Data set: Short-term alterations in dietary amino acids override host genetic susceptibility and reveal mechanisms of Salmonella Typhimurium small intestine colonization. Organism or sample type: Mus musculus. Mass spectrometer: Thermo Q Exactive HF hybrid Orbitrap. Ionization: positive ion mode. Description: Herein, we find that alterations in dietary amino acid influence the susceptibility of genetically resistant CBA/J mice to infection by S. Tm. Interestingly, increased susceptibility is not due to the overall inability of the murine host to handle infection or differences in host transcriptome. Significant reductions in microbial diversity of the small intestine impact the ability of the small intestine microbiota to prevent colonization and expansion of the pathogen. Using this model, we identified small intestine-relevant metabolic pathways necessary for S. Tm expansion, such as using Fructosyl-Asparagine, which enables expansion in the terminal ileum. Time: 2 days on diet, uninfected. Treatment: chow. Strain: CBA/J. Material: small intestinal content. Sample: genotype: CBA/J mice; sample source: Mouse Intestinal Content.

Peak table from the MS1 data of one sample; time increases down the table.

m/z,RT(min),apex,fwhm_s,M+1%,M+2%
709.3514,8.23,2.1e6,6,35,9
465.2080,8.23,1.6e6,5,25,-
713.2709,8.23,6.4e5,4,32,-
81.0340,8.25,1.4e6,5,6,-
109.0284,8.25,1.0e6,5,8,-
514.3237,8.25,6.0e5,13,-,-
489.1927,8.25,4.3e5,4,-,-
345.1768,8.25,4.1e5,6,-,-
357.1391,8.25,3.6e6,5,14,3
249.1082,8.25,2.1e6,4,-,-
263.1238,8.25,1.3e6,7,-,-
145.1195,8.25,6.6e5,5,-,-
228.1708,8.25,6.5e5,5,15,-
535.2723,8.25,5.7e5,4,24,-
294.1813,8.26,1.9e6,4,15,-
127.0390,8.26,7.9e5,5,-,-
564.2135,8.26,7.0e5,6,24,-
144.0656,8.26,4.4e5,8,-,-
331.2339,8.26,4.3e5,4,22,-
302.1711,8.26,1.9e6,4,-,-
536.2186,8.26,1.4e6,4,21,-
322.1496,8.26,1.4e6,5,16,-
216.0633,8.27,1.3e6,4,6,-
360.1499,8.27,2.3e6,8,-,-
180.0867,8.27,2.1e6,6,8,-
545.3043,8.27,1.4e6,4,-,-
238.1551,8.28,1.5e6,5,-,-
219.0977,8.28,1.2e6,5,9,-
269.1608,8.28,2.8e6,5,14,-
415.1823,8.28,1.0e6,5,22,12
362.1556,8.28,8.2e5,6,22,-
319.1612,8.28,5.1e5,8,-,-
317.2183,8.28,4.2e5,5,-,-
686.2626,8.30,6.3e5,5,32,-
331.1611,8.30,4.5e5,11,-,-
365.1054,8.31,7.5e5,11,14,-
449.1878,8.31,4.2e5,6,-,-
612.8565,8.31,1.3e6,4,59,-
219.1341,8.32,1.9e6,5,10,-
177.0871,8.32,1.1e6,7,7,-
110.0712,8.32,7.6e5,7,-,-
152.1272,8.32,4.9e5,1,-,-
155.0928,8.33,3.1e6,6,-,-
178.0711,8.34,9.3e5,5,8,-
205.0820,8.35,2.3e6,6,-,-
471.2198,8.35,8.3e5,6,-,-
453.2455,8.35,8.2e5,11,-,-
383.2036,8.35,4.2e5,6,-,-
137.6100,8.35,2.0e6,5,-,-
417.2455,8.35,4.8e5,6,20,-
474.2922,8.35,4.3e5,5,25,-
340.1978,8.35,1.5e6,6,17,-
348.1400,8.35,1.5e6,6,16,-
274.2124,8.36,3.1e6,6,15,-
260.1969,8.36,2.6e6,4,14,-
249.1081,8.36,2.2e6,5,10,-
908.4469,8.36,2.0e6,8,43,13
708.8773,8.36,1.7e6,4,75,-
732.3378,8.36,1.4e6,4,80,-
318.1295,8.36,1.2e6,11,-,-
347.1560,8.36,1.6e6,5,15,-
131.1292,8.37,3.1e6,2,6,-
114.1025,8.37,4.3e5,4,-,-
231.0976,8.37,2.7e6,5,11,-
359.1559,8.37,6.6e5,5,13,-
152.1242,8.38,1.8e6,2,19,-
131.1292,8.38,2.8e6,2,-,-
505.2767,8.38,4.9e5,3,-,-
375.1870,8.39,4.9e5,9,-,-
410.1668,8.39,4.7e5,6,-,-
272.1968,8.39,4.3e5,14,-,-
171.1492,8.39,4.2e5,5,-,-
397.2193,8.39,4.1e5,6,-,-
203.1503,8.40,1.6e6,5,12,-
128.6227,8.40,6.1e5,1,-,-
277.1029,8.40,1.6e6,6,-,-
354.2133,8.40,6.2e5,5,-,-
304.2503,8.41,9.8e5,2,-,-
608.3401,8.41,6.6e5,5,-,-
461.2351,8.41,4.7e5,4,-,-
218.1136,8.41,2.4e6,6,11,-
338.2202,8.41,7.8e5,4,-,-
75.5595,8.42,6.1e5,5,-,-
162.6166,8.42,6.0e5,4,-,-
152.0997,8.42,1.2e6,5,-,-
200.1883,8.42,6.4e5,6,-,-
72.0807,8.42,5.3e5,6,-,-
134.0448,8.42,2.5e6,1,-,-
403.1934,8.42,8.4e5,7,25,-
151.1516,8.42,4.8e5,6,-,-
416.2364,8.43,1.2e6,4,19,-
151.1537,8.43,1.2e6,6,14,-
366.2426,8.43,7.7e5,4,-,-
384.1677,8.43,6.5e5,4,28,-
199.1441,8.43,5.5e5,6,-,-
114.1276,8.43,5.2e5,6,-,-
324.1301,8.43,4.1e5,5,-,-
128.6228,8.43,8.2e5,4,-,-
382.1697,8.43,6.6e5,4,-,-
230.1135,8.43,4.5e5,5,-,-
317.1454,8.44,1.7e6,5,17,-
244.1780,8.44,9.4e5,6,-,-
434.1880,8.44,9.3e5,5,20,-
558.3608,8.44,4.4e5,6,-,-
362.1555,8.45,7.0e5,5,-,-
258.1686,8.45,4.4e5,6,-,-
180.0867,8.45,2.9e6,3,7,-
195.0864,8.45,2.5e6,2,-,-
515.3300,8.45,8.6e5,6,-,-
304.2509,8.46,6.0e5,3,-,-
288.1012,8.46,4.6e5,5,-,-
195.0864,8.46,3.1e6,2,-,-
735.2527,8.46,2.7e6,5,-,-
357.1389,8.46,2.2e6,5,17,-
536.2185,8.46,2.1e6,4,20,12
600.3714,8.46,1.0e6,4,36,-
187.0714,8.46,8.3e5,6,-,-
186.0874,8.46,5.9e5,4,-,-
379.1210,8.47,3.1e6,7,16,5
204.0980,8.47,2.6e6,4,9,4
373.1717,8.47,9.4e5,14,-,-
405.1615,8.47,9.0e5,5,-,-
81.0340,8.47,8.5e5,4,-,-
379.1279,8.47,6.4e5,5,-,-
109.0283,8.47,6.3e5,5,-,-
287.1349,8.48,1.9e6,4,-,-
736.2562,8.48,7.9e5,5,-,-
116.0342,8.48,7.4e5,6,-,-
988.4855,8.48,1.7e6,5,18,-
184.1081,8.48,1.4e6,6,-,-
88.0397,8.48,1.2e6,6,-,-
372.1877,8.48,1.1e6,17,-,-
331.2338,8.48,9.6e5,4,-,-
356.1926,8.48,6.0e5,7,24,-
305.1243,8.48,6.0e5,6,-,-
428.2867,8.48,5.2e5,6,-,-
401.1771,8.48,5.2e5,6,-,-
252.1077,8.49,2.1e6,10,-,-
205.0819,8.49,1.5e6,1,-,-
128.6228,8.49,4.1e5,2,-,-
329.1567,8.49,1.6e6,5,-,-
349.1352,8.49,9.3e5,10,-,-
476.1609,8.49,6.5e5,6,-,-
402.2458,8.49,5.6e5,4,-,-
135.0481,8.49,5.0e5,5,-,-
594.1698,8.49,4.1e5,3,28,-
987.4829,8.49,3.0e6,4,97,-
988.9862,8.49,8.3e5,4,-,-
278.1346,8.49,5.3e5,5,-,-
418.1721,8.49,4.8e5,5,-,-
74.0236,8.49,4.7e5,6,-,-
317.2183,8.50,1.2e6,7,19,-
294.1811,8.50,6.2e5,5,19,-
291.0685,8.50,4.9e5,5,-,-
234.0972,8.51,1.3e6,12,-,-
351.1583,8.51,9.5e5,7,-,-
575.2802,8.51,8.6e5,5,62,-
709.3880,8.51,5.5e5,5,40,-
218.1864,8.51,5.0e5,8,-,-
490.2142,8.51,4.3e5,7,21,-
469.2405,8.51,5.1e5,5,-,-
238.0380,8.52,1.3e6,6,-,-
369.1880,8.52,4.2e5,5,20,-
599.8562,8.52,6.1e5,5,58,-
223.1441,8.52,5.0e5,5,-,-
529.2617,8.52,4.4e5,4,-,-
414.1981,8.52,4.1e5,6,16,-
399.1874,8.53,1.1e6,6,22,-
561.2137,8.53,8.9e5,3,20,-
446.2972,8.53,6.2e5,4,24,-
583.1956,8.53,4.2e5,3,19,-
343.1724,8.53,1.7e6,6,17,-
198.0874,8.53,1.0e6,5,10,-
630.3819,8.53,8.4e5,5,-,-
268.1655,8.53,4.4e5,5,-,-
384.1876,8.54,1.4e6,7,-,-
358.1834,8.54,7.4e5,10,-,-
316.1503,8.54,5.8e5,9,-,-
446.1516,8.54,1.1e6,6,22,-
332.1451,8.54,4.1e5,7,-,-
145.1195,8.55,1.4e6,6,-,-
193.1317,8.55,4.7e5,6,20,-
571.3198,8.56,7.2e5,6,26,21
454.2030,8.56,4.2e5,8,-,-
375.2237,8.56,1.9e6,6,19,-
475.2412,8.56,1.4e6,5,24,-
328.1502,8.56,8.1e5,5,-,-
361.1716,8.56,5.1e5,6,15,-
319.1499,8.57,1.4e6,5,-,-
189.1347,8.57,9.3e5,5,10,-
163.0714,8.57,8.6e5,4,-,-
278.1533,8.57,4.3e5,5,-,-
361.2443,8.59,1.3e6,10,20,-
95.0606,8.59,4.1e5,12,-,-
207.0976,8.60,2.3e6,5,-,-
357.1767,8.60,6.7e5,9,-,-
169.0802,8.60,8.9e5,10,-,-
408.2240,8.60,8.6e5,4,20,-
346.1720,8.60,7.8e5,5,17,-
473.2831,8.61,3.4e6,5,20,3
797.6872,8.61,5.7e5,3,114,-
638.8300,8.61,4.1e5,4,24,-
854.4040,8.61,9.1e5,5,43,12
216.1470,8.62,2.5e6,5,-,-
170.0925,8.62,9.9e5,9,9,-
255.1339,8.62,7.7e5,7,13,-
128.0706,8.62,5.7e5,6,-,-
240.0979,8.63,9.9e5,7,14,-
389.2393,8.63,5.5e5,6,-,-
327.1233,8.63,5.0e5,6,-,-
103.1231,8.64,3.2e6,5,6,-
234.1085,8.64,1.3e6,5,-,-
235.0925,8.64,8.9e5,5,10,-
216.6486,8.64,5.7e5,4,-,-
334.1244,8.64,1.5e6,6,-,-
190.0823,8.64,7.8e5,5,-,-
403.2299,8.64,7.2e5,7,20,-
275.1250,8.64,5.6e5,6,16,-
248.1241,8.65,1.1e6,5,-,-
203.1392,8.65,8.8e5,6,11,-
286.1761,8.65,4.1e5,5,18,-
204.0980,8.66,6.5e5,5,-,-
402.2459,8.66,4.6e5,9,-,-
332.1563,8.67,1.7e6,6,14,-
174.1602,8.67,1.2e6,8,10,-
388.2553,8.67,1.7e6,5,19,-
239.1502,8.67,1.1e6,6,14,-
301.1506,8.67,7.3e5,10,15,-
275.1349,8.67,5.3e5,5,-,-
259.1289,8.68,2.4e6,5,13,-
716.8930,8.68,1.1e6,5,72,-
728.3409,8.68,5.8e5,4,86,-
474.2927,8.68,4.8e5,6,27,-
259.0860,8.68,4.7e5,5,-,-
273.1557,8.68,4.4e5,6,-,-
266.0870,8.69,4.4e5,5,-,-
416.2615,8.69,2.0e6,5,18,-
358.1720,8.70,8.9e5,7,-,-
685.3191,8.70,4.9e5,5,68,-
246.1813,8.71,3.1e6,5,13,-
369.2496,8.71,1.3e6,6,-,-
198.0874,8.71,7.3e5,7,-,-
389.1665,8.71,6.0e5,10,-,-
185.1286,8.71,1.2e6,6,22,-
572.3402,8.72,1.6e6,5,57,-
287.1350,8.72,1.4e6,6,14,-
179.6272,8.72,4.6e5,3,-,-
338.1822,8.72,4.4e5,6,-,-
412.2189,8.72,4.2e5,5,-,-
426.2094,8.73,3.6e6,7,-,-
356.1928,8.73,6.2e5,7,-,-
180.1321,8.73,5.6e5,5,-,-
358.2469,8.73,5.3e5,7,-,-
317.2183,8.74,9.6e5,5,18,-
161.1285,8.74,1.8e6,5,-,-
269.1132,8.74,1.6e6,6,-,-
253.0931,8.74,1.1e6,5,-,-
427.2130,8.74,6.6e5,7,-,-
391.1709,8.74,5.7e5,5,17,-
74.0964,8.74,3.5e6,53,-,-
126.0914,8.74,4.6e5,5,-,-
265.1295,8.75,8.4e5,6,15,-
330.1771,8.75,6.5e5,7,-,-
278.1533,8.75,5.6e5,5,-,-
265.6559,8.75,4.9e5,4,-,-
625.8222,8.76,8.1e5,5,75,-
307.1499,8.76,4.5e5,8,-,-
175.1442,8.76,3.2e6,5,-,-
530.3046,8.77,3.5e6,5,22,-
341.1819,8.77,1.3e6,5,-,-
435.2020,8.77,8.6e5,5,20,-
306.1295,8.77,8.4e5,6,15,22
445.2768,8.77,7.5e5,5,22,-
553.2617,8.77,4.7e5,9,-,-
402.2710,8.77,4.1e5,5,-,-
391.1864,8.77,4.5e5,6,21,-
287.1237,8.78,6.3e5,5,15,-
256.1484,8.78,8.9e5,5,-,-
337.1440,8.79,2.1e6,6,15,-
277.1030,8.79,1.6e6,5,-,-
315.1662,8.79,1.5e6,5,14,-
375.2237,8.79,1.4e6,7,19,-
375.1985,8.79,6.8e5,6,17,-
163.0714,8.80,9.5e5,5,-,-
873.4136,8.80,1.5e6,6,140,-
276.1190,8.81,2.3e6,5,12,4
262.1034,8.81,2.3e6,11,-,-
365.1819,8.81,2.1e6,5,-,-
235.0925,8.81,5.6e5,6,-,-
304.1613,8.81,1.4e6,6,12,-
204.0980,8.81,1.0e6,4,8,-
308.0910,8.81,9.2e5,5,12,13
326.1822,8.81,6.5e5,5,15,-
244.1292,8.82,4.8e5,6,12,-
347.2288,8.83,9.4e5,5,16,-
275.1906,8.83,4.6e5,5,-,-
205.0820,8.83,1.7e6,6,8,-
320.1452,8.83,1.2e6,6,14,-
527.7529,8.83,5.5e5,4,64,-
331.2339,8.84,9.6e5,4,17,-
347.1924,8.85,8.3e5,5,17,-
234.1085,8.86,1.9e6,5,-,-
374.2398,8.86,1.1e6,6,18,-
981.9789,8.87,5.4e5,6,102,-
415.1935,8.88,2.2e6,6,19,-
328.1060,8.88,7.9e5,29,-,-
187.0714,8.88,4.7e5,7,-,-
259.1402,8.89,2.2e6,5,12,-
383.2036,8.89,5.9e5,6,20,-
258.1085,8.89,9.7e5,5,11,-
444.2585,8.89,9.4e5,8,59,-
187.1261,8.89,6.9e5,5,27,-
189.1347,8.89,5.6e5,5,-,-
373.2445,8.90,1.4e6,5,-,-
871.9463,8.90,1.2e6,4,88,-
257.1244,8.90,8.9e5,5,10,-
317.2184,8.90,8.8e5,5,-,-
310.1760,8.90,5.3e5,11,18,-
418.2661,8.90,5.1e5,7,19,-
286.6688,8.91,7.2e5,5,24,-
189.1711,8.91,2.2e6,5,10,-
325.1129,8.92,3.4e6,5,13,-
343.1235,8.92,2.1e6,5,13,-
97.0286,8.92,1.0e6,5,-,-
85.0289,8.92,9.7e5,5,-,-
342.1395,8.92,8.5e5,6,15,-
145.0497,8.92,7.3e5,5,-,-
242.1136,8.92,6.9e5,7,15,-
417.2708,8.92,6.2e5,6,-,-
289.0918,8.92,4.9e5,5,20,-
505.1764,8.92,2.0e6,5,20,5
127.0390,8.92,1.1e6,5,7,-
725.8277,8.92,5.3e5,5,40,-
487.1659,8.92,4.9e5,5,20,-
305.1608,8.92,4.2e5,5,18,-
1026.3717,8.92,4.2e5,4,53,-
303.1187,8.93,1.4e6,5,14,-
305.1456,8.93,1.1e6,5,12,-
450.2558,8.93,6.5e5,13,-,-
297.2286,8.93,5.0e5,6,-,-
72.0808,8.94,1.7e6,5,6,-
89.1077,8.94,7.3e5,4,-,-
157.1086,8.95,1.1e6,5,-,-
528.1618,8.95,9.7e5,7,-,-
425.2394,8.95,1.3e6,7,20,-
531.3139,8.95,1.1e6,5,26,-
586.8536,8.95,8.4e5,4,23,-
321.1292,8.96,7.7e5,21,-,-
161.1286,8.96,2.1e6,7,8,-
319.1249,8.96,1.0e6,7,12,-
144.1020,8.96,5.8e5,7,-,-
646.8095,8.96,4.2e5,4,79,-
587.3551,8.97,5.3e5,4,35,-
403.2551,8.99,9.8e5,7,24,-
324.1666,8.99,4.1e5,6,21,-
276.1918,8.99,5.4e5,4,13,-
218.1501,8.99,4.5e5,10,-,-
279.1340,8.99,4.1e5,5,-,-
247.1846,9.00,5.7e5,5,-,-
374.1658,9.00,4.4e5,6,17,-
274.1033,9.00,4.1e5,9,-,-
446.1517,9.01,4.9e5,6,-,-
360.1499,9.01,3.0e6,6,13,3
365.1054,9.01,5.9e5,5,12,-
433.2041,9.02,4.2e5,6,17,-
361.2080,9.02,5.2e5,6,-,-
359.2287,9.02,4.8e5,6,21,-
191.0663,9.02,2.5e6,2,-,-
305.1343,9.02,1.3e6,5,-,-
401.1778,9.03,1.2e6,5,17,-
190.0823,9.03,4.2e5,4,-,-
347.1560,9.03,5.4e5,6,15,-
525.1675,9.03,4.4e5,4,20,-
285.0692,9.03,4.4e5,5,-,-
234.1085,9.04,2.4e6,4,10,-
670.8561,9.04,7.3e5,6,69,-
615.2731,9.04,4.5e5,5,23,-
256.1655,9.04,4.5e5,6,-,-
492.1922,9.04,2.1e6,5,23,5
193.0820,9.04,1.5e6,5,-,-
356.1927,9.04,4.9e5,7,-,-
497.1476,9.04,4.9e5,4,25,-
262.1034,9.05,8.0e5,5,10,-
276.1554,9.05,7.1e5,5,13,-
491.2248,9.05,6.0e5,5,-,-
371.2288,9.05,5.9e5,7,-,-
428.1762,9.05,5.8e5,9,-,-
501.2588,9.06,9.4e5,5,-,-
318.1295,9.06,7.1e5,6,15,-
310.1132,9.06,7.7e5,14,-,-
391.1457,9.07,6.3e5,5,18,-
336.1399,9.07,6.1e5,6,-,-
750.8828,9.07,3.0e6,6,86,-
398.2033,9.07,1.8e6,5,18,-
500.9244,9.07,1.3e6,5,13,-
392.1297,9.07,1.1e6,6,19,-
458.2355,9.07,6.1e5,6,14,-
820.8680,9.07,5.1e5,5,-,-
501.5930,9.07,4.7e5,6,-,-
364.1348,9.07,4.5e5,6,17,-
